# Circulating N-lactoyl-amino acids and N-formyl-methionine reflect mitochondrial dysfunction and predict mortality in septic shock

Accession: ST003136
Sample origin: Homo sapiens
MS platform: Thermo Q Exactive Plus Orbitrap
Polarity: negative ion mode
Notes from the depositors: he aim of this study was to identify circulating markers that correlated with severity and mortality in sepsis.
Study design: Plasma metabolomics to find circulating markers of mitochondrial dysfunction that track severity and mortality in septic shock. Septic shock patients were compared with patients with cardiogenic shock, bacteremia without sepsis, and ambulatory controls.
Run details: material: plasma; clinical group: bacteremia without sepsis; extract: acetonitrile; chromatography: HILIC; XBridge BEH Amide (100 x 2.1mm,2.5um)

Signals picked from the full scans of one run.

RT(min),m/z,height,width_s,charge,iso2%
6.56,158.970,3.1e4,14,-,-
6.56,202.941,2.9e4,5,-,-
6.56,328.028,2.4e4,5,-,-
6.58,194.906,6.6e5,11,-,-
6.58,282.948,2.6e5,6,-,-
6.58,240.938,2.0e5,6,-,-
6.58,97.960,1.1e5,6,-,-
6.58,117.929,1.1e5,19,-,-
6.58,143.915,8.0e4,15,-,-
6.58,411.020,6.5e4,6,-,-
6.58,404.944,6.4e4,5,-,-
6.58,272.883,5.8e4,14,-,-
6.58,298.922,5.8e4,6,-,-
6.58,79.957,5.1e4,6,-,-
6.58,227.104,5.0e4,8,-,-
6.58,470.916,5.0e4,6,-,-
6.58,224.906,4.7e4,5,-,-
6.58,276.847,4.3e4,5,-,-
6.58,82.954,4.2e4,11,-,-
6.58,240.871,3.9e4,6,-,-
6.58,256.912,3.8e4,5,-,-
6.58,236.953,3.8e4,15,-,-
6.58,338.915,3.7e4,5,-,-
6.58,99.926,3.6e4,14,-,-
6.58,235.954,2.7e4,6,-,-
6.58,116.010,2.2e4,11,-,-
6.58,237.871,2.1e4,5,-,-
6.58,80.917,1.9e4,13,-,-
6.60,195.906,1.0e5,9,-,-
6.60,220.945,9.9e4,17,-,-
6.60,114.980,6.9e4,21,-,-
6.60,476.966,4.2e4,5,-,-
6.60,192.911,3.5e4,14,-,-
6.60,486.947,3.1e4,5,-,-
6.60,213.078,2.7e4,11,-,-
6.60,196.903,2.6e4,8,-,-
6.60,446.954,2.5e4,5,-,-
6.60,558.969,2.4e4,5,-,-
6.60,362.876,2.2e4,5,-,-
6.60,404.887,2.1e4,5,-,-
